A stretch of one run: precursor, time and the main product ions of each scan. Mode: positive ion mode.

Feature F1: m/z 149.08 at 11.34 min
mz | I(rel) %
--- | ---
149.0823 | 100.0
122.0715 | 49.2
121.0286 | 37.1
108.0686 | 23.5
140.0819 | 18.7
108.0561 | 17.4
107.0609 | 13.0
81.0454 | 7.9
121.0398 | 6.5
132.0560 | 3.8

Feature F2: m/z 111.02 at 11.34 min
mz | I(rel) %
--- | ---
88.0048 | 100.0
97.0100 | 41.6
94.0656 | 7.7
96.0561 | 3.7
96.0687 | 3.2
84.0813 | 2.7
83.0610 | 2.5
78.9996 | 2.3

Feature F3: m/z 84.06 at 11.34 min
mz | I(rel) %
--- | ---
84.0562 | 100.0
84.0450 | 62.9
84.0640 | 38.7
84.0814 | 10.1
83.0610 | 1.2

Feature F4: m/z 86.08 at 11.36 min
mz | I(rel) %
--- | ---
86.0845 | 100.0
86.0798 | 67.8
86.0435 | 41.7
86.0606 | 36.3
85.0765 | 23.9
86.0735 | 12.9
86.0373 | 9.1

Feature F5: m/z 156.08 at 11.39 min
mz | I(rel) %
--- | ---
110.0716 | 100.0
98.0478 | 27.2
139.0741 | 26.7
114.0664 | 10.5
97.0766 | 2.6
85.0402 | 2.1

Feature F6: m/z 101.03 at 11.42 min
mz | I(rel) %
--- | ---
83.0498 | 100.0
89.0025 | 72.2
84.0815 | 67.5
84.0689 | 56.2
90.0014 | 17.1
98.0076 | 16.9
85.0526 | 8.2

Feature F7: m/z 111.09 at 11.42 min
mz | I(rel) %
--- | ---
111.0920 | 100.0
88.0048 | 48.8
97.0100 | 21.3
94.0655 | 3.5
78.9995 | 1.7
96.0688 | 1.4
83.0611 | 1.3
96.0560 | 1.2

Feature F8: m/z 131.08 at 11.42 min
mz | I(rel) %
--- | ---
88.0048 | 100.0
97.0100 | 30.6
85.0766 | 28.3
115.9645 | 20.3
116.9719 | 8.3
98.0480 | 8.1
89.9405 | 6.6
78.9994 | 3.3
106.0153 | 2.6
107.9508 | 2.4

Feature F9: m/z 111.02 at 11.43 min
mz | I(rel) %
--- | ---
88.0048 | 100.0
97.0100 | 44.1
94.0656 | 6.8
93.0705 | 2.8
96.0560 | 2.7
96.0689 | 2.6
106.0150 | 2.5
84.0814 | 2.2
83.0610 | 2.2

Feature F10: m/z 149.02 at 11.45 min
mz | I(rel) %
--- | ---
149.0234 | 100.0
122.0715 | 20.0
121.0286 | 14.1
108.0683 | 6.2
108.0562 | 5.9
140.0821 | 5.9
81.0453 | 4.4
107.0609 | 4.0
121.0396 | 2.1
93.0343 | 1.0

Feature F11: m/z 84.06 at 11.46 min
mz | I(rel) %
--- | ---
84.0563 | 100.0
84.0450 | 65.6
84.0644 | 46.4
84.0813 | 13.7
83.0609 | 0.9

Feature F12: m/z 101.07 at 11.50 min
mz | I(rel) %
--- | ---
101.0714 | 100.0
83.0497 | 25.9
84.0815 | 21.8
89.0025 | 19.6
84.0687 | 13.3
98.0077 | 7.2
90.0012 | 4.0
86.0844 | 2.3
94.9424 | 1.8
86.0438 | 1.6

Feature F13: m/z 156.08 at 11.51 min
mz | I(rel) %
--- | ---
110.0717 | 100.0
98.0480 | 28.1
139.0741 | 23.7
114.0665 | 6.2
97.0766 | 2.5

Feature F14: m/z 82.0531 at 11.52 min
mz | I(rel) %
--- | ---
82.0532 | 100.0
80.0126 | 4.0

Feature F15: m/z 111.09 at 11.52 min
mz | I(rel) %
--- | ---
111.0920 | 100.0
88.0048 | 87.1
97.0100 | 33.7
94.0656 | 3.5
78.9995 | 2.7

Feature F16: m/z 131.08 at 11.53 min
mz | I(rel) %
--- | ---
88.0048 | 100.0
85.0766 | 41.7
97.0100 | 34.1
115.9644 | 28.2
98.0480 | 14.8
89.9407 | 9.8
78.9997 | 7.2
116.9725 | 6.2
107.9507 | 5.9

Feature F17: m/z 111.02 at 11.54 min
mz | I(rel) %
--- | ---
88.0048 | 100.0
97.0100 | 43.6
94.0656 | 5.1
78.9995 | 2.8
96.0562 | 2.8
96.0688 | 2.5
106.0153 | 2.3

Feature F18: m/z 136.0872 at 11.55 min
mz | I(rel) %
--- | ---
136.0870 | 100.0
95.0609 | 40.6
109.0763 | 24.8
96.0687 | 19.2
119.0607 | 7.1
83.0610 | 2.3
94.0653 | 1.6
107.0606 | 1.5
109.0111 | 1.4
76.8992 | 1.2

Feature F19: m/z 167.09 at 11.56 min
mz | I(rel) %
--- | ---
125.0824 | 100.0
167.0927 | 19.0
150.1025 | 9.6
109.0763 | 4.7
149.0233 | 2.4
124.0872 | 2.3
126.1027 | 2.2

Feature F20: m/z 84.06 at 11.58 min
mz | I(rel) %
--- | ---
84.0562 | 100.0
84.0451 | 54.1
84.0641 | 43.4
84.0814 | 9.0
83.0613 | 0.8

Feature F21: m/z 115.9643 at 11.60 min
mz | I(rel) %
--- | ---
115.9643 | 100.0
92.9488 | 98.1
93.0372 | 40.8
75.0268 | 26.9
88.0764 | 10.8

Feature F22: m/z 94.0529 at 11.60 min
mz | I(rel) %
--- | ---
94.0531 | 100.0
78.9801 | 11.0

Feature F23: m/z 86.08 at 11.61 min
mz | I(rel) %
--- | ---
86.0845 | 100.0
86.0799 | 71.4
86.0436 | 53.3
86.0606 | 32.9
85.0765 | 25.6
86.0373 | 13.4

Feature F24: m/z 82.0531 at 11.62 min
mz | I(rel) %
--- | ---
82.0532 | 100.0
82.0486 | 61.5
82.0657 | 57.0
81.0455 | 34.6
82.0426 | 16.4

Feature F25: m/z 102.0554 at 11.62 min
mz | I(rel) %
--- | ---
91.0012 | 100.0
90.0011 | 50.5
84.0529 | 50.1
84.0817 | 27.9

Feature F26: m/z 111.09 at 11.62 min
mz | I(rel) %
--- | ---
111.0919 | 100.0
88.0047 | 68.2
97.0099 | 29.9
94.0656 | 2.5
106.0152 | 2.4
78.9994 | 2.2
93.0702 | 1.5

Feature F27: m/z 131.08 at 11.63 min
mz | I(rel) %
--- | ---
88.0048 | 100.0
97.0100 | 34.3
85.0765 | 25.1
115.9643 | 20.3
98.0478 | 6.6
89.9405 | 6.2
78.9994 | 5.4
116.9718 | 3.8
107.9506 | 2.5

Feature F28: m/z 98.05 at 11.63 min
mz | I(rel) %
--- | ---
98.0479 | 100.0
81.0453 | 73.5
87.0046 | 24.7
81.0534 | 9.6
77.9994 | 3.6
83.0563 | 3.2
83.0607 | 3.1
81.0704 | 3.0

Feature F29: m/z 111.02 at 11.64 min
mz | I(rel) %
--- | ---
88.0047 | 100.0
97.0099 | 41.8
94.0655 | 5.1
78.9993 | 2.8
96.0561 | 2.4

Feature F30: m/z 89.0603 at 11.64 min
mz | I(rel) %
--- | ---
87.0045 | 100.0
77.9995 | 27.4
84.0034 | 11.0
89.0600 | 3.5

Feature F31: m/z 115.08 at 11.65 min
mz | I(rel) %
--- | ---
82.0532 | 100.0
97.0653 | 44.7
97.0765 | 8.8
79.0548 | 3.4
97.0402 | 3.2
98.0800 | 3.2
98.0603 | 2.9
87.0560 | 2.8
98.0481 | 2.8
85.0767 | 2.4

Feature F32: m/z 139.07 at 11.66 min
mz | I(rel) %
--- | ---
116.9722 | 100.0
98.0479 | 40.0
115.9644 | 28.3
122.0713 | 15.5
121.0289 | 12.4
97.0762 | 9.4
98.9616 | 8.1
97.0648 | 7.1
98.0718 | 5.7
93.0704 | 4.9

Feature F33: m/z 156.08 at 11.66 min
mz | I(rel) %
--- | ---
110.0716 | 100.0
139.0741 | 20.8
98.0479 | 19.0
114.0664 | 6.4
97.0764 | 4.6

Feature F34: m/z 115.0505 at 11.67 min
mz | I(rel) %
--- | ---
82.0532 | 100.0
97.0653 | 52.7
115.0504 | 45.4
97.0764 | 13.5
97.0403 | 4.6
85.0400 | 3.5
98.0478 | 3.3
98.0968 | 3.1
98.0799 | 2.8
87.0559 | 2.3

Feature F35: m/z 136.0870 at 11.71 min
mz | I(rel) %
--- | ---
136.0870 | 100.0
95.0609 | 42.0
96.0687 | 25.4
109.0765 | 24.5
119.0606 | 3.1
93.0452 | 1.9
108.0563 | 1.9
114.0582 | 1.2
119.1249 | 1.2

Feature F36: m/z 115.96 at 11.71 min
mz | I(rel) %
--- | ---
92.9486 | 100.0
93.0372 | 31.6
75.0267 | 27.4
83.0565 | 8.1
88.0765 | 5.7
98.0691 | 4.1

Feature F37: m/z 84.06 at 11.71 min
mz | I(rel) %
--- | ---
84.0562 | 100.0
84.0450 | 55.6
84.0639 | 38.7
84.0812 | 8.1

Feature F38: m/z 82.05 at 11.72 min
mz | I(rel) %
--- | ---
82.0531 | 100.0
82.0658 | 61.9
82.0486 | 54.3
81.0454 | 37.1

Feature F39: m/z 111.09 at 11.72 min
mz | I(rel) %
--- | ---
111.0920 | 100.0
88.0048 | 62.6
97.0100 | 25.1
94.0657 | 3.5
78.9995 | 2.6
96.0561 | 1.8
96.0686 | 1.4

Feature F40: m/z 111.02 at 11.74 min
mz | I(rel) %
--- | ---
88.0047 | 100.0
97.0099 | 40.7
94.0655 | 4.7
93.0703 | 3.4
78.9995 | 3.1

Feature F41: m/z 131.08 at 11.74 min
mz | I(rel) %
--- | ---
88.0047 | 100.0
97.0099 | 29.5
115.9643 | 22.4
85.0765 | 19.5
116.9717 | 6.8
98.0479 | 6.3
78.9996 | 5.8
89.9406 | 4.0
107.9510 | 3.7

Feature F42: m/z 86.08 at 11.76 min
mz | I(rel) %
--- | ---
86.0845 | 100.0
86.0798 | 72.2
86.0435 | 36.3
86.0606 | 34.1
85.0766 | 22.6
86.0968 | 13.1
86.0736 | 12.5
86.0375 | 5.2

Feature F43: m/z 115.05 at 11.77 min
mz | I(rel) %
--- | ---
82.0531 | 100.0
97.0653 | 83.6
115.0505 | 46.9
97.0401 | 7.3
98.0603 | 6.5
87.0558 | 4.2
98.0482 | 4.0
79.0546 | 3.1
101.9433 | 2.8

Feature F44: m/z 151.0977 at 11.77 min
mz | I(rel) %
--- | ---
151.0978 | 100.0
111.0795 | 83.4
110.0716 | 42.3
124.0872 | 11.5
107.0858 | 9.3
134.0714 | 8.7
109.0763 | 8.2
84.0562 | 7.2
83.0609 | 6.6
109.1015 | 2.8

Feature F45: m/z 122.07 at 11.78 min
mz | I(rel) %
--- | ---
122.0715 | 100.0
81.0453 | 29.0
82.0531 | 23.6
95.0609 | 16.1
105.0449 | 3.4

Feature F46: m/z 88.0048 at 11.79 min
mz | I(rel) %
--- | ---
88.0763 | 100.0
88.0955 | 24.7
88.1124 | 20.3
88.0219 | 17.6
88.0050 | 5.7
88.0399 | 5.2

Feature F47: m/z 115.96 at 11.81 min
mz | I(rel) %
--- | ---
92.9485 | 100.0
93.0372 | 32.2
75.0267 | 32.0
98.0684 | 8.3
83.0566 | 7.2

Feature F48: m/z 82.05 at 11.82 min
mz | I(rel) %
--- | ---
82.0532 | 100.0
82.0657 | 61.3
82.0486 | 51.1
81.0453 | 38.5

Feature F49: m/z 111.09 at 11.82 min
mz | I(rel) %
--- | ---
88.0048 | 100.0
111.0920 | 96.6
97.0100 | 35.7
78.9995 | 4.1
94.0656 | 2.8

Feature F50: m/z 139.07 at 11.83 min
mz | I(rel) %
--- | ---
116.9722 | 100.0
98.0479 | 33.3
115.9644 | 28.7
121.0286 | 15.6
98.9618 | 10.5
122.0714 | 8.4
97.0649 | 5.7
93.0703 | 4.9
121.1015 | 4.6
97.0765 | 4.4

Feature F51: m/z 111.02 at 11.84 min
mz | I(rel) %
--- | ---
88.0048 | 100.0
97.0100 | 30.9
78.9995 | 4.5
94.0656 | 2.8

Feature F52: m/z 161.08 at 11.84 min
mz | I(rel) %
--- | ---
161.0822 | 100.0
120.0558 | 79.7
93.0452 | 33.1
121.0632 | 23.3
134.0713 | 20.6
79.0296 | 16.9
114.9562 | 13.9
95.0607 | 5.6
133.0652 | 4.4
119.9573 | 4.2

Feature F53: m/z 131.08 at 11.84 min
mz | I(rel) %
--- | ---
88.0048 | 100.0
85.0767 | 33.8
97.0100 | 29.3
89.9405 | 21.5
115.9645 | 19.0
121.9664 | 11.5
107.9509 | 11.3
78.9995 | 5.7
116.9723 | 5.6
98.0477 | 2.7

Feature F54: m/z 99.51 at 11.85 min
mz | I(rel) %
--- | ---
88.0048 | 100.0
97.0100 | 48.3
83.0861 | 14.3
82.0657 | 5.0
78.9994 | 3.5

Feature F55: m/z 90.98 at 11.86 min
mz | I(rel) %
--- | ---
88.0048 | 100.0
89.0025 | 47.7
84.9462 | 8.9
78.9995 | 4.5
86.9417 | 3.9
76.9335 | 2.2

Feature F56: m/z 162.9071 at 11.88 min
mz | I(rel) %
--- | ---
84.9602 | 100.0
116.9520 | 59.5
123.0801 | 59.1
122.0711 | 56.3
117.0699 | 52.3
105.0702 | 50.1
135.0803 | 47.6
107.0860 | 33.9
121.0651 | 32.6
105.0333 | 29.6

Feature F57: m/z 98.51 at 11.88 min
mz | I(rel) %
--- | ---
87.0046 | 100.0
77.9994 | 18.2
96.0097 | 9.8
90.9482 | 6.8

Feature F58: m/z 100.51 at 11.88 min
mz | I(rel) %
--- | ---
89.0025 | 100.0
98.0077 | 36.7
83.0861 | 8.1
79.9970 | 4.4
88.0048 | 3.3
76.9334 | 3.0
86.9415 | 2.4

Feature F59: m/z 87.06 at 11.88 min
mz | I(rel) %
--- | ---
85.0073 | 100.0

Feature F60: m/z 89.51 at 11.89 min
mz | I(rel) %
--- | ---
87.0045 | 100.0
77.9993 | 22.4
75.4967 | 2.7
87.5061 | 2.3

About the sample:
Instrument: Q Exactive
Run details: run type: standard; material: mixture of 137 standard compounds; method: Q Exactive; dose: 10 nM
Title: 137 Standarts QE No Background
Accession: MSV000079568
